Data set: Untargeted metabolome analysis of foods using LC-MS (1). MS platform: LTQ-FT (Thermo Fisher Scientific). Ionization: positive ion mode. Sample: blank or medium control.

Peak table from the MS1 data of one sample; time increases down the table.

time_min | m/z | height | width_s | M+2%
87.91 | 324.207 | 7.0e3 | 42 | -
88.02 | 440.267 | 7.5e3 | 322 | -
88.74 | 936.567 | 1.1e4 | 40 | 23
88.84 | 327.271 | 1.4e4 | 117 | -
88.93 | 324.207 | 7.1e3 | 92 | -
89.05 | 892.542 | 1.7e4 | 45 | 18
89.05 | 332.279 | 8.5e3 | 48 | -
89.39 | 848.515 | 3.5e4 | 40 | 14
89.45 | 327.271 | 1.5e4 | 14 | -
89.68 | 804.489 | 5.3e4 | 33 | 12
89.68 | 787.463 | 6.7e3 | 30 | -
89.80 | 332.279 | 9.4e3 | 78 | -
90.00 | 760.462 | 4.4e4 | 37 | 12
90.27 | 343.266 | 6.9e3 | 39 | -
90.33 | 716.436 | 4.0e4 | 41 | -
90.62 | 672.411 | 2.8e4 | 44 | 8
90.71 | 343.266 | 6.5e3 | 15 | -
90.91 | 613.775 | 6.5e3 | 24 | -
90.94 | 628.384 | 1.8e4 | 41 | 8
90.94 | 690.493 | 6.6e3 | 10 | -
91.03 | 341.251 | 1.2e4 | 87 | -
91.03 | 332.279 | 6.7e3 | 90 | -
91.31 | 584.358 | 9.1e3 | 45 | -
91.44 | 343.266 | 8.5e3 | 92 | -
91.69 | 522.249 | 1.0e4 | 19 | -
91.72 | 324.207 | 7.3e3 | 63 | -
91.75 | 536.264 | 8.0e3 | 19 | -
91.88 | 297.242 | 1.5e4 | 327 | -
92.17 | 327.271 | 2.0e4 | 212 | -
92.38 | 458.278 | 7.4e3 | 216 | -
93.10 | 297.242 | 1.4e4 | 41 | -
93.27 | 327.271 | 2.3e4 | 23 | -
93.33 | 613.790 | 6.5e3 | 25 | -
93.54 | 632.153 | 7.6e3 | 20 | 34
93.99 | 341.251 | 9.8e3 | 169 | -
94.16 | 512.273 | 1.2e4 | 7 | -
94.16 | 690.495 | 8.0e3 | 9 | -
94.16 | 613.776 | 7.6e3 | 10 | -
94.34 | 535.838 | 2.1e4 | 7 | -
94.46 | 297.242 | 1.2e4 | 16 | -
95.56 | 297.242 | 1.2e4 | 147 | -
96.11 | 1040.633 | 9.7e3 | 39 | -
96.39 | 359.261 | 1.3e4 | 339 | -
96.51 | 996.605 | 2.5e4 | 38 | -
96.69 | 952.579 | 4.1e4 | 38 | -
96.69 | 954.587 | 7.5e3 | 36 | -
96.78 | 953.583 | 2.2e4 | 36 | -
96.81 | 328.275 | 7.6e3 | 20 | -
96.90 | 403.233 | 6.6e3 | 25 | -
97.00 | 908.552 | 4.9e4 | 38 | -
97.15 | 866.533 | 7.0e3 | 36 | -
97.21 | 327.271 | 5.2e4 | 157 | 2
97.30 | 864.526 | 5.1e4 | 35 | -
97.57 | 820.500 | 4.6e4 | 35 | 13
97.66 | 573.296 | 1.9e4 | 20 | 9
97.66 | 559.281 | 1.4e4 | 22 | -
97.72 | 520.269 | 5.8e4 | 20 | -
97.72 | 506.254 | 4.4e4 | 20 | 4
97.72 | 489.227 | 3.0e4 | 20 | -
97.72 | 534.285 | 7.5e3 | 20 | -
97.76 | 328.275 | 6.6e3 | 20 | -
97.79 | 297.242 | 8.1e3 | 37 | -
97.85 | 776.473 | 3.3e4 | 35 | 11
98.06 | 732.447 | 2.6e4 | 34 | 14
98.35 | 688.421 | 1.5e4 | 32 | 10
98.38 | 644.395 | 7.8e3 | 35 | -
98.50 | 445.120 | 3.1e4 | 22 | 15
98.50 | 463.131 | 1.4e4 | 24 | 20
98.53 | 480.157 | 1.7e4 | 24 | 18
99.74 | 706.173 | 8.5e3 | 21 | 31
100.16 | 426.288 | 2.3e4 | 419 | -
100.16 | 613.776 | 1.0e4 | 13 | -
100.16 | 552.401 | 7.0e3 | 17 | -
100.19 | 690.498 | 1.1e4 | 15 | -
100.21 | 908.554 | 1.1e4 | 147 | -
100.21 | 552.408 | 6.6e3 | 19 | -
100.24 | 614.484 | 1.2e4 | 31 | -
100.24 | 820.501 | 1.0e4 | 128 | -
100.24 | 297.242 | 7.6e3 | 20 | -
100.27 | 628.500 | 6.5e3 | 39 | -
100.30 | 458.278 | 1.3e4 | 128 | -
100.30 | 408.278 | 1.1e4 | 63 | -
100.30 | 613.787 | 1.1e4 | 25 | -
100.30 | 690.508 | 1.1e4 | 14 | -
100.30 | 283.263 | 7.7e3 | 15 | -
100.30 | 552.418 | 7.4e3 | 23 | -
100.38 | 570.458 | 1.6e4 | 32 | -
100.40 | 440.268 | 1.8e4 | 126 | -
100.40 | 613.797 | 1.1e4 | 24 | -
100.40 | 454.283 | 7.8e3 | 40 | -
100.43 | 472.258 | 8.5e3 | 31 | -
100.43 | 952.581 | 8.4e3 | 149 | -
100.43 | 690.538 | 6.9e3 | 14 | -
100.46 | 283.263 | 7.8e3 | 11 | -
100.46 | 297.242 | 7.1e3 | 13 | -
100.48 | 526.432 | 1.7e4 | 32 | -
100.48 | 690.522 | 1.1e4 | 16 | -
100.48 | 552.426 | 6.9e3 | 13 | -
100.54 | 613.804 | 1.1e4 | 18 | -
100.54 | 789.166 | 8.8e3 | 19 | -
100.54 | 848.517 | 7.9e3 | 286 | -
100.56 | 540.447 | 8.2e3 | 60 | -
100.56 | 584.474 | 7.6e3 | 45 | -
100.56 | 789.130 | 7.2e3 | 8 | -
100.59 | 482.405 | 1.4e4 | 34 | -
100.62 | 674.464 | 9.1e3 | 10 | -
100.62 | 472.257 | 8.2e3 | 23 | -
100.64 | 297.242 | 6.7e3 | 20 | -
100.72 | 552.399 | 6.5e3 | 21 | -
100.75 | 690.487 | 1.0e4 | 18 | -
100.75 | 613.775 | 9.9e3 | 19 | -
100.75 | 283.263 | 7.0e3 | 31 | -
100.81 | 438.379 | 9.0e3 | 21 | -
100.83 | 716.437 | 7.0e3 | 55 | -
100.86 | 690.496 | 8.2e3 | 16 | -
100.97 | 408.278 | 9.7e3 | 6 | -
100.99 | 690.509 | 1.1e4 | 41 | -
100.99 | 613.786 | 9.8e3 | 24 | -
101.02 | 472.258 | 7.7e3 | 60 | -
101.02 | 552.411 | 7.1e3 | 39 | -
101.02 | 707.358 | 6.8e3 | 13 | -
101.05 | 654.332 | 2.2e4 | 13 | -
101.05 | 637.306 | 1.7e4 | 11 | -
101.05 | 789.149 | 8.7e3 | 13 | -
101.16 | 690.471 | 8.6e3 | 7 | -
101.16 | 613.755 | 8.2e3 | 8 | -
101.18 | 789.135 | 7.4e3 | 13 | -
101.21 | 280.263 | 8.5e4 | 15 | -
101.24 | 592.549 | 4.4e4 | 15 | 7
101.24 | 730.569 | 6.9e3 | 81 | -
101.29 | 613.799 | 1.1e4 | 15 | -
101.29 | 297.242 | 6.9e3 | 23 | -
101.32 | 690.519 | 1.2e4 | 6 | -
101.32 | 789.157 | 8.1e3 | 8 | -
101.32 | 552.418 | 7.6e3 | 23 | -
101.32 | 686.542 | 6.9e3 | 75 | -
101.40 | 653.536 | 1.1e4 | 155 | -
101.43 | 760.464 | 9.0e3 | 188 | -
101.46 | 690.488 | 1.2e4 | 16 | -
101.46 | 613.771 | 1.2e4 | 14 | -
101.46 | 552.395 | 7.4e3 | 14 | -
101.48 | 789.124 | 8.6e3 | 15 | -
101.48 | 424.922 | 6.7e3 | 11 | -
101.51 | 690.478 | 9.5e3 | 13 | -
101.62 | 804.490 | 8.8e3 | 292 | -
101.62 | 552.412 | 6.8e3 | 11 | -
101.67 | 690.522 | 1.1e4 | 10 | -
101.67 | 613.798 | 1.0e4 | 13 | -
101.67 | 789.163 | 8.0e3 | 10 | -
101.73 | 336.326 | 1.9e4 | 16 | -
101.73 | 690.495 | 8.7e3 | 10 | -
101.75 | 690.545 | 9.4e3 | 8 | -
101.78 | 613.815 | 1.1e4 | 13 | -
101.78 | 690.536 | 1.0e4 | 16 | -
101.81 | 280.264 | 7.3e3 | 16 | -
101.81 | 391.284 | 6.8e3 | 229 | -
101.86 | 789.166 | 8.1e3 | 6 | -
101.86 | 780.192 | 7.9e3 | 10 | 33
101.86 | 592.549 | 7.1e3 | 16 | -
101.89 | 642.516 | 6.9e3 | 92 | -
101.92 | 613.790 | 1.1e4 | 15 | -
101.92 | 716.437 | 7.5e3 | 112 | -
101.94 | 283.263 | 6.6e3 | 35 | -
102.05 | 640.560 | 1.7e4 | 66 | -
102.05 | 690.493 | 1.1e4 | 5 | -
102.05 | 613.776 | 1.1e4 | 11 | -
102.05 | 552.397 | 6.8e3 | 23 | -
102.11 | 965.824 | 8.8e3 | 48 | -
102.11 | 552.421 | 7.3e3 | 50 | -
102.14 | 639.557 | 4.7e4 | 78 | -
102.14 | 951.844 | 2.0e4 | 72 | -
102.14 | 953.862 | 6.5e3 | 90 | -
102.19 | 613.795 | 1.2e4 | 13 | -
102.19 | 690.516 | 1.2e4 | 11 | -
102.19 | 966.826 | 6.8e3 | 68 | -
102.24 | 690.507 | 1.2e4 | 26 | -
102.24 | 408.278 | 6.6e3 | 29 | -
102.29 | 519.139 | 3.8e4 | 13 | 22
102.29 | 555.175 | 1.6e4 | 13 | -
102.29 | 537.150 | 1.4e4 | 9 | 19
102.32 | 554.176 | 5.9e4 | 13 | 21
102.32 | 520.139 | 1.2e4 | 13 | -
102.32 | 690.532 | 9.8e3 | 12 | -
102.32 | 613.808 | 9.4e3 | 12 | -
102.32 | 568.192 | 8.9e3 | 9 | -
102.32 | 604.406 | 8.1e3 | 17 | -
102.32 | 552.429 | 6.8e3 | 8 | -
102.34 | 613.822 | 9.9e3 | 9 | -
102.37 | 644.592 | 1.2e4 | 99 | -
102.42 | 267.268 | 7.8e3 | 19 | -
102.45 | 666.604 | 4.0e4 | 122 | -
102.45 | 440.268 | 7.1e3 | 31 | -
102.48 | 653.573 | 1.8e4 | 146 | -
102.48 | 794.208 | 1.2e4 | 11 | 40
102.50 | 780.193 | 1.7e4 | 11 | 39
102.50 | 613.814 | 1.0e4 | 8 | -
102.50 | 789.183 | 6.9e3 | 5 | -
102.58 | 643.588 | 3.2e4 | 128 | -
102.58 | 267.268 | 8.3e3 | 16 | -
102.58 | 654.576 | 7.8e3 | 105 | -
